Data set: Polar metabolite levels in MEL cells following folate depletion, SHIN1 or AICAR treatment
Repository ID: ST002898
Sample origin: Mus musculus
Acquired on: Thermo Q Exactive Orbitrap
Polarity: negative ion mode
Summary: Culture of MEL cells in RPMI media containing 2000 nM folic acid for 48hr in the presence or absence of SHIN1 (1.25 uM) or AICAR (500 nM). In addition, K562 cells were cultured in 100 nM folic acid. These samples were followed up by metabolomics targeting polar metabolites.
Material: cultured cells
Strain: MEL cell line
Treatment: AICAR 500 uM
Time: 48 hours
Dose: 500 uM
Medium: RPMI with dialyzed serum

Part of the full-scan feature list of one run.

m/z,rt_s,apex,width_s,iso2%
120.020,179,4.3e5,10,-
117.021,179,2.2e5,10,-
141.019,179,1.3e5,20,-
418.080,181,3.3e5,14,-
268.030,181,1.4e5,13,-
327.083,181,1.0e5,17,-
261.061,181,8.7e4,16,-
273.025,182,8.5e5,13,-
98.025,182,7.5e5,21,-
335.025,182,6.2e5,9,-
287.040,182,6.0e5,24,-
311.052,182,5.4e5,19,-
237.124,182,5.0e5,19,-
111.020,182,4.5e5,9,-
229.046,182,4.0e5,17,-
291.035,182,4.0e5,14,-
165.019,182,3.3e5,34,-
304.067,182,3.3e5,19,-
167.046,182,3.1e5,13,-
360.094,182,2.5e5,20,-
443.094,182,2.5e5,20,-
142.051,182,2.4e5,19,-
112.040,182,2.4e5,7,-
281.248,182,2.3e5,7,-
386.073,182,2.2e5,19,-
861.121,182,2.1e5,6,-
189.051,182,2.1e5,13,-
174.067,182,2.0e5,9,-
241.012,182,2.0e5,10,-
152.035,182,2.0e5,19,-
515.051,182,1.9e5,9,-
378.104,182,1.6e5,13,-
199.062,182,1.6e5,7,-
135.020,182,1.5e5,10,-
130.051,182,1.5e5,7,-
180.041,182,1.5e5,10,-
227.201,182,1.4e5,9,-
162.031,182,1.4e5,9,-
256.057,182,1.4e5,19,-
237.089,182,1.3e5,16,-
169.052,182,1.3e5,17,-
347.080,182,1.3e5,26,-
151.015,182,1.2e5,10,-
98.036,182,1.2e5,17,-
259.094,182,1.2e5,9,-
246.099,182,1.1e5,9,-
169.014,182,1.1e5,39,-
290.052,182,1.1e5,19,-
319.047,182,1.1e5,7,-
188.094,182,9.6e4,13,-
258.099,182,8.6e4,17,-
181.025,182,8.5e4,16,-
328.067,182,8.4e4,21,-
309.009,184,1.1e6,9,-
143.035,184,1.1e6,10,-
163.062,184,1.1e6,9,-
98.996,184,1.1e6,13,-
131.036,184,1.0e6,7,-
136.051,184,9.7e5,9,-
134.036,184,9.4e5,9,-
142.998,184,9.3e5,10,-
171.067,184,9.0e5,9,-
172.958,184,7.8e5,7,-
130.041,184,7.5e5,10,-
133.052,184,7.2e5,9,-
159.067,184,7.1e5,7,-
118.041,184,6.8e5,9,-
108.020,184,6.8e5,7,-
230.035,184,6.7e5,6,-
175.062,184,6.5e5,9,-
150.067,184,6.0e5,9,-
91.030,184,5.6e5,36,-
333.063,184,5.2e5,6,-
95.025,184,5.0e5,29,-
147.067,184,4.9e5,9,-
197.993,184,4.9e5,16,-
162.067,184,4.7e5,9,-
177.078,184,4.7e5,7,-
189.078,184,4.6e5,9,-
83.014,184,4.5e5,13,-
161.046,184,4.4e5,21,-
137.035,184,4.3e5,9,-
202.073,184,4.2e5,7,-
179.057,184,4.2e5,7,-
186.078,184,4.1e5,9,-
110.036,184,3.9e5,7,-
149.047,184,3.9e5,9,-
107.025,184,3.9e5,9,-
135.067,184,3.8e5,9,-
96.009,184,3.7e5,9,-
113.035,184,3.7e5,9,-
404.052,184,3.7e5,11,-
396.078,184,3.7e5,10,-
152.046,184,3.4e5,7,-
187.062,184,3.4e5,9,-
166.062,184,3.3e5,9,-
308.012,184,3.3e5,11,-
144.056,184,3.2e5,9,-
216.089,184,3.2e5,9,-
232.924,184,3.2e5,6,-
198.078,184,3.2e5,9,-
119.025,184,3.2e5,10,-
160.063,184,3.1e5,7,-
449.074,184,3.0e5,7,-
90.010,184,2.9e5,7,-
160.051,184,2.9e5,9,-
178.062,184,2.9e5,7,-
138.067,184,2.9e5,9,-
184.063,184,2.8e5,9,-
146.072,184,2.8e5,9,-
379.051,184,2.8e5,10,-
164.046,184,2.7e5,7,-
139.051,184,2.7e5,9,-
225.089,184,2.7e5,9,-
146.036,184,2.6e5,9,-
201.078,184,2.6e5,7,-
172.063,184,2.6e5,9,-
150.031,184,2.5e5,9,-
214.073,184,2.5e5,10,-
140.046,184,2.5e5,10,-
200.094,184,2.5e5,9,-
108.056,184,2.4e5,9,-
364.052,184,2.3e5,9,-
138.031,184,2.3e5,7,-
193.073,184,2.2e5,9,-
183.041,184,2.2e5,21,-
134.072,184,2.2e5,9,-
218.068,184,2.2e5,7,-
581.117,184,2.2e5,13,-
104.025,184,2.2e5,6,-
210.078,184,2.1e5,9,-
153.000,184,2.1e5,13,-
200.057,184,2.1e5,10,-
151.062,184,2.1e5,7,-
386.986,184,2.1e5,9,-
228.089,184,2.1e5,9,-
191.057,184,2.0e5,11,-
241.084,184,2.0e5,7,-
154.062,184,2.0e5,7,-
236.004,184,2.0e5,11,-
141.030,184,2.0e5,11,-
243.099,184,1.9e5,9,-
127.051,184,1.9e5,9,-
185.083,184,1.9e5,9,-
93.009,184,1.9e5,4,-
123.067,184,1.9e5,10,-
143.071,184,1.9e5,21,-
289.017,184,1.9e5,10,-
149.035,184,1.8e5,9,-
174.078,184,1.8e5,9,-
232.083,184,1.8e5,7,-
213.051,184,1.8e5,19,-
188.057,184,1.7e5,7,-
176.046,184,1.7e5,9,-
137.046,184,1.7e5,7,-
126.031,184,1.7e5,9,-
191.093,184,1.7e5,14,-
204.089,184,1.7e5,10,-
183.067,184,1.6e5,9,-
227.017,184,1.6e5,11,-
100.004,184,1.6e5,30,-
199.073,184,1.6e5,14,-
255.099,184,1.6e5,9,-
203.057,184,1.5e5,7,-
177.041,184,1.5e5,10,-
213.089,184,1.5e5,9,-
203.094,184,1.5e5,10,-
217.073,184,1.5e5,7,-
127.015,184,1.5e5,29,-
167.057,184,1.5e5,9,-
244.083,184,1.4e5,10,-
72.009,184,1.4e5,19,-
197.006,184,1.4e5,7,-
230.104,184,1.4e5,9,-
130.014,184,1.4e5,33,-
180.077,184,1.4e5,17,-
176.083,184,1.3e5,10,-
110.044,184,1.3e5,10,-
166.051,184,1.3e5,19,-
156.056,184,1.3e5,10,-
253.084,184,1.3e5,7,-
119.012,184,1.3e5,14,-
141.067,184,1.3e5,13,-
207.088,184,1.2e5,21,-
227.068,184,1.2e5,10,-
257.115,184,1.2e5,11,-
124.004,184,1.2e5,9,-
239.105,184,1.2e5,17,-
219.088,184,1.2e5,14,-
168.041,184,1.1e5,13,-
182.057,184,1.1e5,10,-
84.020,184,1.1e5,14,-
112.051,184,1.1e5,6,-
194.057,184,1.1e5,6,-
185.046,184,1.1e5,20,-
158.036,184,1.1e5,13,-
242.104,184,1.1e5,11,-
192.089,184,1.1e5,7,-
220.083,184,1.0e5,14,-
152.083,184,1.0e5,9,-
271.094,184,1.0e5,13,-
361.089,184,1.0e5,19,-
239.067,184,9.9e4,23,-
109.052,184,9.6e4,7,-
260.041,184,9.4e4,26,-
178.073,184,9.2e4,14,-
168.078,184,8.9e4,24,-
254.697,184,8.9e4,21,-
215.056,184,8.8e4,20,-
209.068,184,8.8e4,7,-
217.084,184,8.7e4,17,-
240.089,184,8.7e4,27,-
181.062,184,8.5e4,27,-
213.078,184,8.5e4,17,-
192.077,184,8.4e4,10,-
224.094,185,1.1e5,9,-
218.104,185,1.0e5,30,-
139.062,185,8.9e4,26,-
201.089,185,8.8e4,27,-
117.046,185,8.7e4,23,-
215.105,185,8.5e4,27,-
404.100,187,1.7e5,14,-
183.030,187,1.2e5,16,-
122.033,188,6.2e5,17,-
158.993,188,3.1e5,14,-
397.062,188,2.5e5,14,-
131.036,192,4.5e5,10,-
159.041,192,2.2e5,10,-
367.088,194,1.0e6,32,-
297.072,194,7.4e5,27,-
377.053,194,6.5e5,9,-
285.025,194,4.9e5,20,-
303.035,194,4.8e5,20,-
228.015,194,3.9e5,17,-
302.051,194,2.5e5,36,-
114.936,194,2.0e5,20,-
123.902,194,1.8e5,27,-
376.057,194,1.6e5,13,-
114.056,194,1.5e5,19,-
288.072,194,1.5e5,41,-
105.936,194,1.1e5,26,-
325.067,194,1.0e5,36,-
102.056,194,1.0e5,30,-
271.009,194,9.7e4,14,-
314.051,194,8.9e4,20,-
140.035,195,8.6e5,19,-
152.983,195,2.2e5,14,-
362.090,195,1.1e5,9,-
473.074,195,1.0e5,16,-
116.934,195,1.0e5,24,-
292.067,195,8.5e4,17,-
187.014,197,1.3e5,13,-
186.017,198,3.7e5,17,-
158.045,198,3.2e5,20,-
132.002,198,9.3e4,16,-
86.025,200,3.3e5,34,-
123.020,200,3.2e5,17,-
187.033,200,2.1e5,20,-
139.015,200,9.8e4,19,-
129.055,201,2.9e5,30,-
185.009,201,2.8e5,19,-
319.067,201,1.2e5,37,-
183.077,201,1.0e5,31,-
365.092,201,8.6e4,17,-
320.067,202,1.0e6,11,-
131.036,202,6.0e5,11,-
168.030,202,3.8e5,13,-
196.061,202,3.6e5,19,-
317.051,202,3.0e5,19,-
207.051,202,2.9e5,19,-
299.040,202,2.5e5,16,-
90.010,202,2.4e5,13,-
345.063,202,2.0e5,10,-
128.011,202,1.4e5,13,-
99.045,202,1.1e5,16,-
176.020,202,9.5e4,14,-
85.999,202,9.2e4,14,-
365.036,205,8.9e5,9,-
257.030,205,4.8e5,13,-
349.058,205,3.7e5,17,-
290.944,205,2.5e5,11,-
187.018,205,2.5e5,9,-
407.099,205,2.4e5,11,-
254.030,205,2.0e5,9,-
261.025,205,2.0e5,10,-
175.041,205,1.6e5,10,-
351.057,205,1.5e5,16,-
80.012,205,1.4e5,10,-
873.674,205,1.4e5,14,-
439.099,205,1.3e5,11,-
422.057,205,1.3e5,7,-
435.058,205,1.2e5,21,-
284.041,205,1.1e5,30,-
168.954,205,1.1e5,11,-
263.058,205,9.8e4,9,-
116.983,205,8.5e4,14,-
429.052,207,1.0e6,10,-
91.040,207,9.8e5,13,-
163.025,207,8.0e5,11,-
363.074,207,7.8e5,13,-
405.028,207,7.3e5,11,-
87.009,207,7.2e5,23,-
408.095,207,6.9e5,7,-
82.030,207,6.9e5,17,-
152.980,207,6.8e5,19,-
306.088,207,6.4e5,6,-
244.046,207,5.9e5,13,-
84.009,207,5.5e5,31,-
364.088,207,4.8e5,20,-
230.030,207,4.8e5,9,-
127.999,207,4.5e5,10,-
202.035,207,4.4e5,19,-
213.001,207,4.4e5,10,-
275.040,207,4.1e5,29,-
138.019,207,3.6e5,7,-
293.068,207,3.6e5,7,-
217.035,207,3.1e5,14,-
77.024,207,3.1e5,10,-
94.030,207,2.9e5,9,-
253.019,207,2.5e5,13,-
362.077,207,2.4e5,16,-
247.026,207,2.4e5,9,-
262.056,207,2.4e5,9,-
135.971,207,2.3e5,10,-
619.038,207,2.3e5,10,-
203.009,207,2.2e5,9,-
166.998,207,2.0e5,10,-
333.046,207,1.9e5,31,-
107.061,207,1.9e5,17,-
274.056,207,1.9e5,11,-
300.072,207,1.9e5,10,-
74.001,207,1.8e5,10,-
277.073,207,1.8e5,10,-
218.030,207,1.7e5,17,-
170.009,207,1.7e5,20,-
197.057,207,1.5e5,19,-
277.056,207,1.5e5,16,-
259.057,207,1.3e5,23,-
194.057,207,1.2e5,19,-
260.077,207,1.2e5,9,-
402.107,207,1.0e5,9,-
146.046,207,1.0e5,26,-
88.040,207,1.0e5,13,-
165.030,207,9.9e4,13,-
194.996,207,9.5e4,6,-
108.045,207,8.8e4,14,-
180.030,207,8.8e4,14,-
258.061,208,3.2e5,33,-
177.040,208,2.5e5,19,-
411.041,208,1.5e5,6,-
342.096,208,1.1e5,29,-
150.017,211,1.4e5,11,-
182.046,212,7.4e5,16,-
378.072,214,4.5e5,9,-
373.041,214,4.3e5,20,-
135.025,214,1.6e5,9,-
203.033,214,1.3e5,11,-
120.056,215,8.7e5,7,-
105.046,215,5.0e5,7,-
151.051,215,4.8e5,27,-
116.025,215,3.2e5,6,-
102.056,215,9.7e4,6,-
147.056,215,8.6e4,11,-
407.046,217,1.1e6,16,-
202.012,217,1.0e6,17,-
269.030,217,9.2e5,20,-
185.056,217,8.8e5,13,-
81.046,217,8.3e5,26,-
219.014,217,7.7e5,21,-
133.040,217,6.7e5,14,-
230.067,217,6.3e5,16,-
212.056,217,5.5e5,20,-
407.063,217,5.4e5,13,-
153.030,217,4.9e5,26,-
87.045,217,4.5e5,14,-
397.051,217,4.2e5,16,-
179.994,217,2.8e5,14,-
108.009,217,2.3e5,13,-
115.051,217,2.2e5,31,-
122.024,217,2.1e5,10,-
189.040,217,2.0e5,40,-
406.067,217,1.9e5,6,-
423.041,217,1.8e5,20,-
502.100,217,1.7e5,7,-
436.090,217,1.7e5,6,-
351.093,217,1.5e5,49,-
545.077,217,1.5e5,7,-
209.061,217,1.5e5,24,-
243.062,217,1.5e5,19,-
169.025,217,1.4e5,9,-
88.040,217,1.3e5,9,-
318.072,217,1.3e5,23,-
138.056,217,1.2e5,23,-
265.035,217,1.1e5,21,-
155.035,217,1.1e5,19,-
125.024,217,1.0e5,84,-
181.062,217,9.7e4,44,-
93.046,217,9.7e4,20,-
136.040,217,9.6e4,67,-
240.089,217,9.6e4,19,-
